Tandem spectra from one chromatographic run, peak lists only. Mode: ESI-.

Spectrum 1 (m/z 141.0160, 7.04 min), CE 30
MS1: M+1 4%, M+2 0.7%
  (59.0127 100)
  (141.0198 32)
  (85.8940 5)
  (81.0968 3)
  (55.9432 3)

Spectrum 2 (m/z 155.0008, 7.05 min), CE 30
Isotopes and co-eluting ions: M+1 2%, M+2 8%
  (59.0128 100)
  (136.9358 1)
  (58.9834 1)

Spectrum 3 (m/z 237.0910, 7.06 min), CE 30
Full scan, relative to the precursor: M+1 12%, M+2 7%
  (61.9873 100)
  (63.9915 34)
  (195.0076 9)
  (59.0128 7)
  (223.0278 5)
  (142.9979 4)
  (194.0966 4)
  (124.0063 3)
  (195.1389 3)
  (182.0647 3)
  (158.8265 3)
  (194.0478 3)
  (85.8918 3)
  (70.0867 2)

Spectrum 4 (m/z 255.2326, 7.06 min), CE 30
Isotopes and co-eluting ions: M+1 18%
  (255.2328 100)
  (61.9872 5)
  (154.9464 1)
  (172.9572 1)

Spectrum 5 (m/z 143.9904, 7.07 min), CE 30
  (74.0236 100)
  (61.9873 21)
  (100.0758 9)
  (113.1535 2)

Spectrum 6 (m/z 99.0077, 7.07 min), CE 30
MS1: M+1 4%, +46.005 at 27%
  (71.0127 100)
  (99.0077 100)
  (55.0177 2)
  (94.0596 2)
  (75.9666 2)

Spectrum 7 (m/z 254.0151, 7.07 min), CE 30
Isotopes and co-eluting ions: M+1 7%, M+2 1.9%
  (61.9872 100)
  (142.9976 1)

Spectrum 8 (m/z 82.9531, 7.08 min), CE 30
  (82.9531 100)
  (66.9581 3)
  (55.0178 1)

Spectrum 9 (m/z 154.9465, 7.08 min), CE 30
  (59.0127 100)
  (154.9465 22)
  (136.9358 1)
  (58.9834 1)

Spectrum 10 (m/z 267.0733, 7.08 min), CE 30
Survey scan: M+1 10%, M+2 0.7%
  (135.0302 100)
  (267.0733 78)
  (134.9281 1)

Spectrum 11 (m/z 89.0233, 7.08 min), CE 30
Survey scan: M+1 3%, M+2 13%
  (89.0234 100)
  (71.0128 2)
  (87.0078 2)
  (62.0024 1)
  (80.0745 1)
  (80.9943 1)

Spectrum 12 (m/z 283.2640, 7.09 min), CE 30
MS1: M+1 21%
  (283.2642 100)
  (283.1110 2)
  (282.9569 1)

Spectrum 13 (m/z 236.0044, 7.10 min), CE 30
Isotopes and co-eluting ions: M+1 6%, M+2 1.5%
  (61.9872 100)
  (142.9977 8)
  (59.0127 8)
  (61.9557 2)

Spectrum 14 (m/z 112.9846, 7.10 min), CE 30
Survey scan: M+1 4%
  (68.9947 100)
  (112.9845 6)
  (112.9877 3)
  (72.9922 2)
  (69.0310 2)
  (68.9575 2)
  (61.9282 1)
  (69.0330 1)
  (78.8941 1)

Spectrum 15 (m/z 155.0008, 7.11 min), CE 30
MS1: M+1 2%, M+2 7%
  (59.0127 100)
  (136.9358 2)

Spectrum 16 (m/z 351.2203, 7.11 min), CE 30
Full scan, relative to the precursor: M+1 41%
  (255.2327 100)
  (267.0732 15)
  (269.0775 11)
  (61.9872 8)
  (96.9591 6)
  (351.2166 6)
  (135.0300 6)
  (269.2122 5)
  (269.2474 5)
  (184.1014 4)
  (317.8541 4)
  (96.9697 4)
  (127.8368 4)

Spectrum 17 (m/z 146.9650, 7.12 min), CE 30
  (61.9872 100)
  (57.9745 4)
  (146.9651 3)
  (129.9469 2)

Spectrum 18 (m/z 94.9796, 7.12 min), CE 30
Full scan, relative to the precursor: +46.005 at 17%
  (76.9689 100)
  (94.9796 63)
  (79.9563 5)

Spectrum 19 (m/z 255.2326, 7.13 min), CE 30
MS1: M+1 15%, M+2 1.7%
  (255.2328 100)
  (61.9872 6)
  (154.9466 2)
  (172.9571 2)

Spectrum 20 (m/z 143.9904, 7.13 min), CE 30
  (74.0237 100)
  (61.9872 25)
  (100.0759 11)
  (97.1130 3)
  (80.0325 2)

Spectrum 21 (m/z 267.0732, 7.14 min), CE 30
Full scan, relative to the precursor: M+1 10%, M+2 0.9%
  (135.0303 100)
  (267.0735 78)
  (134.9283 1)

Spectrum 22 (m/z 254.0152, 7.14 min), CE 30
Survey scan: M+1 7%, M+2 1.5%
  (61.9873 100)
  (61.9555 1)

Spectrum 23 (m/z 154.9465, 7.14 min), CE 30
  (59.0127 100)
  (154.9465 41)
  (136.9359 3)
  (58.9834 1)

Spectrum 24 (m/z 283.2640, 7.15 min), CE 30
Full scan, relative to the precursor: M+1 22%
  (283.2640 100)
  (201.0249 1)

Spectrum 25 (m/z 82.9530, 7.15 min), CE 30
  (82.9530 100)
  (66.9581 4)
  (55.0177 1)

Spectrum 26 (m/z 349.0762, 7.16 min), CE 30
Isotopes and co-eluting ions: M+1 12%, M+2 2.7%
  (267.0735 100)
  (135.0304 21)

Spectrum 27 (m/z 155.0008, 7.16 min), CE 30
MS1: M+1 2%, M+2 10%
  (59.0127 100)
  (136.9359 4)
  (58.9834 2)

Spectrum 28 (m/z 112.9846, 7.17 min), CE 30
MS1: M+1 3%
  (68.9946 100)
  (112.9841 7)
  (72.9920 1)

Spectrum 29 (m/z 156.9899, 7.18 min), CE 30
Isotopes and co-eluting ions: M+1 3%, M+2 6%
  (59.0127 100)
  (61.0170 3)
  (112.9215 2)
  (58.9834 1)

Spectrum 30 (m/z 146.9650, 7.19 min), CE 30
  (61.9872 100)
  (57.9746 4)
  (62.0181 2)
  (96.0176 2)
  (89.9459 2)
  (121.1217 2)

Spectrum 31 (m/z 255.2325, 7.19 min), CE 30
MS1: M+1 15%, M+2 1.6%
  (255.2328 100)
  (61.9872 10)
  (154.9465 7)
  (172.9573 7)
  (236.9375 2)
  (176.9287 1)
  (194.9392 1)
  (236.8954 1)

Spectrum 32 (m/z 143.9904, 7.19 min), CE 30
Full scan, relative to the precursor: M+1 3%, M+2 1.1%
  (74.0237 100)
  (61.9873 68)
  (100.0757 12)
  (89.0550 4)

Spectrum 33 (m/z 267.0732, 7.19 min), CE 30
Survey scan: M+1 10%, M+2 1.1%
  (135.0303 100)
  (267.0734 78)

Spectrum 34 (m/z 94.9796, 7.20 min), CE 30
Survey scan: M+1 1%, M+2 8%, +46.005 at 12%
  (76.9690 100)
  (94.9796 59)
  (79.9563 4)

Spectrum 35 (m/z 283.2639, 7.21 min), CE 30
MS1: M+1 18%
  (283.2641 100)
  (201.0249 6)
  (59.0128 2)

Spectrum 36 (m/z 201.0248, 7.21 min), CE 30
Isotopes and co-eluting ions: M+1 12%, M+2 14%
  (59.0127 100)
  (201.0250 30)
  (157.0349 12)
  (159.0141 3)
  (58.9834 1)

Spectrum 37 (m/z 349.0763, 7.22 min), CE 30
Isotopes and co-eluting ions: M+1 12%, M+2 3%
  (267.0734 100)
  (135.0303 22)
  (330.8473 1)

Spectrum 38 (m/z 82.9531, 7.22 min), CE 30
  (82.9531 100)
  (66.9581 4)

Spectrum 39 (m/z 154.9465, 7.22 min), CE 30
  (59.0127 100)
  (154.9465 29)
  (58.9834 2)
  (136.9358 2)
  (59.0412 1)

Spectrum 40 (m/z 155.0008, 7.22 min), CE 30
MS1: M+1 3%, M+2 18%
  (59.0128 100)
  (136.9359 2)
  (58.9835 2)
  (59.0414 1)

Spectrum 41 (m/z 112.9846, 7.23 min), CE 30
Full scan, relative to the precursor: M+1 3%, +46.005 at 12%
  (68.9947 100)
  (112.9842 7)
  (72.9920 1)

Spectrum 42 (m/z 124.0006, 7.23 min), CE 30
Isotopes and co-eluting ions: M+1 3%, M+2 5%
  (94.9798 100)
  (79.9563 80)
  (106.9797 19)
  (96.9923 10)
  (111.8507 7)
  (62.0431 6)
  (52.0727 6)
  (85.8909 5)
  (73.0517 5)

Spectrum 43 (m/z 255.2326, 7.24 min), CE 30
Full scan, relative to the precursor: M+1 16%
  (255.2328 100)
  (61.9872 11)
  (172.9572 9)
  (154.9465 8)
  (236.9375 5)
  (194.9392 2)
  (194.9268 1)
  (212.9373 1)
  (176.9284 1)
  (62.9843 1)
  (99.0077 1)
  (236.8956 1)

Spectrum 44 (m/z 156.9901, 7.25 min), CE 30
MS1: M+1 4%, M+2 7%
  (59.0127 100)
  (112.9214 2)
  (61.0169 1)

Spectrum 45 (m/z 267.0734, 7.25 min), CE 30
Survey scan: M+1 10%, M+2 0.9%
  (135.0303 100)
  (267.0735 74)

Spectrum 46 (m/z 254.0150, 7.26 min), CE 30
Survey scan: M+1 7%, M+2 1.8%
  (61.9872 100)
  (61.9555 1)

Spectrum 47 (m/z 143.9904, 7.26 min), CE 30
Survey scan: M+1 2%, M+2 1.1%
  (74.0237 100)
  (61.9872 89)
  (100.0757 11)

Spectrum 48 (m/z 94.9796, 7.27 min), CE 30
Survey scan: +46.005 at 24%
  (76.9690 100)
  (94.9797 61)
  (79.9563 5)

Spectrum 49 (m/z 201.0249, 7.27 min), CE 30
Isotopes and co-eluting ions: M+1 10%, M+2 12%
  (59.0127 100)
  (201.0249 31)
  (157.0348 12)
  (159.0140 2)
  (58.9834 2)

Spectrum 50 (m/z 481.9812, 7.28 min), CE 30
  (235.9732 100)
  (141.0159 37)
  (59.0128 32)
  (61.9873 11)
  (219.9769 8)
  (191.9835 5)
  (314.8738 5)
  (284.2672 4)
  (229.7474 4)
  (361.8641 3)
  (73.9648 3)
  (262.2834 3)
  (411.4432 3)
  (294.1961 3)

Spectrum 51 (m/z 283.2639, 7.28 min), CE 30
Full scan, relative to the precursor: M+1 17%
  (283.2642 100)
  (201.0249 16)
  (59.0127 5)
  (157.0348 1)

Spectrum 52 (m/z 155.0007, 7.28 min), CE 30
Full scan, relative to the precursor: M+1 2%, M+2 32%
  (59.0127 100)
  (58.9834 2)
  (59.0413 1)
  (136.9358 1)

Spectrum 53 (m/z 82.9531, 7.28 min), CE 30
  (82.9531 100)
  (66.9581 4)

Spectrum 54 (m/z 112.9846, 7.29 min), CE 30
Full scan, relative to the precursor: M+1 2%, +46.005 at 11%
  (68.9946 100)
  (112.9842 7)
  (68.9575 2)
  (69.0330 1)
  (85.0284 1)
  (69.0309 1)

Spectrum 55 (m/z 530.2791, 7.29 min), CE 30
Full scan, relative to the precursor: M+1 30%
  (530.2793 100)
  (61.9874 5)
  (78.0129 5)
  (403.4677 5)
  (292.7954 5)
  (59.0288 4)
  (54.9568 4)

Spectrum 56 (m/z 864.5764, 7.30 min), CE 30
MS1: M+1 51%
  (255.2327 100)
  (327.2327 59)
  (283.2429 42)
  (480.3089 12)
  (168.0424 10)
  (303.2328 8)
  (224.0688 8)
  (229.1957 7)
  (279.2329 6)
  (78.9580 4)
  (462.2985 3)
  (249.1858 2)
  (177.1641 2)
  (121.1015 1)

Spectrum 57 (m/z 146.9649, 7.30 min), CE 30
  (61.9872 100)
  (146.9645 3)
  (115.1123 2)
  (94.1296 2)

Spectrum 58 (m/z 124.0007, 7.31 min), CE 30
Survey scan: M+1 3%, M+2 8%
  (94.9798 100)
  (79.9562 70)
  (106.9798 28)
  (96.9919 7)

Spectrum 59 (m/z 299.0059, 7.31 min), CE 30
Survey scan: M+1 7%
  (217.0025 100)
  (59.0128 23)
  (174.9916 14)
  (201.0249 2)

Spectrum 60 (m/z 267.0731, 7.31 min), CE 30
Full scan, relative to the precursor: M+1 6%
  (135.0303 100)
  (267.0734 81)
  (103.0392 1)
  (214.9778 1)

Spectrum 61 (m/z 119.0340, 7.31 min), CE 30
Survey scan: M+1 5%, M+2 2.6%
  (79.9563 100)
  (93.0336 72)
  (61.9873 72)
  (63.0129 47)

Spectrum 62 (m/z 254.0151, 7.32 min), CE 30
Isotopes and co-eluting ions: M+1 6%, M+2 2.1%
  (61.9873 100)
  (61.9557 1)
  (142.9976 1)

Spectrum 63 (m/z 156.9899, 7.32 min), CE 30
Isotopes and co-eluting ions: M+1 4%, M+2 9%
  (59.0127 100)
  (112.9215 2)

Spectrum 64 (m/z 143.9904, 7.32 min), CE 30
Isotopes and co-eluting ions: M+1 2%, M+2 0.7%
  (74.0236 100)
  (61.9872 50)
  (100.0758 9)
  (125.9905 5)
  (51.0657 4)
  (127.0850 4)

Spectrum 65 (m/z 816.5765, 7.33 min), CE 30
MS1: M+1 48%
  (279.2327 100)
  (255.2328 35)
  (59.0127 10)
  (281.2484 7)
  (168.0423 4)
  (480.3089 3)
  (224.0689 2)
  (327.2330 2)
  (283.2428 2)
  (78.9579 1)

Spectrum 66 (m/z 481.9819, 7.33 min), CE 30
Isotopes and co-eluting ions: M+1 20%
  (235.9734 100)
  (59.0127 33)
  (141.0161 33)
  (219.9773 10)
  (279.2327 7)
  (61.9874 6)
  (191.9833 4)
  (284.2675 4)
  (185.7853 3)
  (253.2062 3)
  (324.8936 3)
  (108.8680 3)
  (223.8245 2)

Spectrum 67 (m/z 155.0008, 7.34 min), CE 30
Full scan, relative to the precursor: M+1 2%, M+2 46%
  (59.0127 100)
  (58.9834 2)
  (59.0413 1)

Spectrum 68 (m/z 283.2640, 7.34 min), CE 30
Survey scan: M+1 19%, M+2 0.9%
  (283.2640 100)
  (201.0248 15)
  (59.0127 5)
  (222.9592 1)
  (239.1648 1)
  (157.0347 1)

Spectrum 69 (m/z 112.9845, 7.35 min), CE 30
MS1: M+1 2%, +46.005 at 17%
  (68.9946 100)
  (112.9841 8)
  (68.9573 2)
  (69.0308 1)
  (69.0331 1)

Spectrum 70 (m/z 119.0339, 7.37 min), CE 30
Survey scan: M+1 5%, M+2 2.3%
  (79.9562 100)
  (94.0289 53)
  (87.9479 41)
  (93.0336 36)

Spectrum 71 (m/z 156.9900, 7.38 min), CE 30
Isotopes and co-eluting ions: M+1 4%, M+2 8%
  (59.0128 100)
  (112.9214 2)

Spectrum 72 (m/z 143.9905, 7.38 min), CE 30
  (74.0236 100)
  (61.9872 17)
  (100.0756 11)
  (56.9814 2)
  (98.0841 2)
  (55.0158 2)
  (116.0999 2)
  (113.0934 2)
  (137.0629 2)

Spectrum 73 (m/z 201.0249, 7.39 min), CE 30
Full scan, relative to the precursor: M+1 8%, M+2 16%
  (59.0127 100)
  (201.0249 30)
  (157.0348 12)
  (58.9834 2)
  (159.0140 2)

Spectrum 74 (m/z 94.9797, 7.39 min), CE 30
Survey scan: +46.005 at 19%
  (94.9798 100)
  (76.9689 41)
  (79.9563 24)

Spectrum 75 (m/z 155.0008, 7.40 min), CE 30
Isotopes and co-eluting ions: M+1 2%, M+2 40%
  (59.0127 100)
  (58.9834 2)
  (59.0430 1)

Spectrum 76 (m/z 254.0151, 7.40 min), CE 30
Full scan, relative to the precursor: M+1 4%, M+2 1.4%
  (61.9872 100)

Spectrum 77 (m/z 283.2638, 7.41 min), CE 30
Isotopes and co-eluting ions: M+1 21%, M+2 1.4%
  (283.2642 100)
  (201.0250 10)
  (59.0127 3)
  (222.9593 1)

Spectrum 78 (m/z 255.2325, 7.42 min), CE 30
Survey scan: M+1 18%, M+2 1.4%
  (255.2327 100)
  (61.9872 3)
  (154.9465 1)
  (172.9571 1)
  (236.9377 1)

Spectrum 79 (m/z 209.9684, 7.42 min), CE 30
  (124.9904 100)
  (61.9872 7)
  (209.9685 2)
  (144.0009 1)
  (142.9977 1)

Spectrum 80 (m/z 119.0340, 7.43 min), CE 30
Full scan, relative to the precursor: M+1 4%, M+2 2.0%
  (79.9562 100)
  (61.9872 48)
  (94.0288 33)
  (50.6877 33)
  (82.2237 31)
  (91.7044 31)
  (112.7558 29)
  (58.3340 29)
  (85.1701 26)

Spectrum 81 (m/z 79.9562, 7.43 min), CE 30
  (79.9564 100)

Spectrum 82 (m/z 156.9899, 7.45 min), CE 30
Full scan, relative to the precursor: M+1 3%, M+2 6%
  (59.0127 100)
  (58.9834 2)
  (112.9215 2)
  (59.0430 1)

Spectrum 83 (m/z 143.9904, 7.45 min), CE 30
  (74.0236 100)
  (100.0758 10)
  (61.9872 8)
  (125.9903 2)
  (73.9825 2)
  (62.9685 2)
  (104.1432 2)
  (101.9587 1)

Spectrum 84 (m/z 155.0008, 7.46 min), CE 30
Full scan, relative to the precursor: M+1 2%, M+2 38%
  (59.0127 100)

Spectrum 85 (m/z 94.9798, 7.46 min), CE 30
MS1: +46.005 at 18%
  (94.9797 100)
  (76.9689 58)
  (79.9563 21)
  (76.9247 1)
  (77.0117 1)
  (67.0290 1)

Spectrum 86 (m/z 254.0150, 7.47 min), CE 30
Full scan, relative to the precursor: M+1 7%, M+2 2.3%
  (61.9873 100)

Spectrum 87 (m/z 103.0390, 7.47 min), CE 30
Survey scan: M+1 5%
  (59.0127 100)
  (103.0390 33)
  (57.0334 10)
  (73.0284 2)
  (58.9831 1)

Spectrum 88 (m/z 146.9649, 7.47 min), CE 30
  (61.9872 100)
  (146.9648 2)
  (90.8958 1)
  (53.0100 1)

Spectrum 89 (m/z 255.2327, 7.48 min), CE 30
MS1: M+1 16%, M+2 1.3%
  (255.2328 100)
  (61.9872 5)
  (154.9465 1)
  (172.9575 1)
  (236.9375 1)

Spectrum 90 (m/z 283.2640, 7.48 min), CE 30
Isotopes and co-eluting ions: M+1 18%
  (283.2640 100)
  (201.0249 12)
  (59.0127 4)
  (61.9872 1)
  (157.0348 1)

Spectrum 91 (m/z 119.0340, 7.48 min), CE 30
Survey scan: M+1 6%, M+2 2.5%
  (79.9562 100)
  (61.9872 59)
  (94.0288 47)
  (79.0383 31)
  (89.8968 29)
  (77.0458 28)

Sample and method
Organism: Mus musculus
Mass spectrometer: Thermo Q Exactive HF-X Orbitrap
Sample: material: Liver; genotype: wild type; method: HILIC negative mode; treatment: fed (control); extract: acetonitrile/methanol/water 4/4/2
Project: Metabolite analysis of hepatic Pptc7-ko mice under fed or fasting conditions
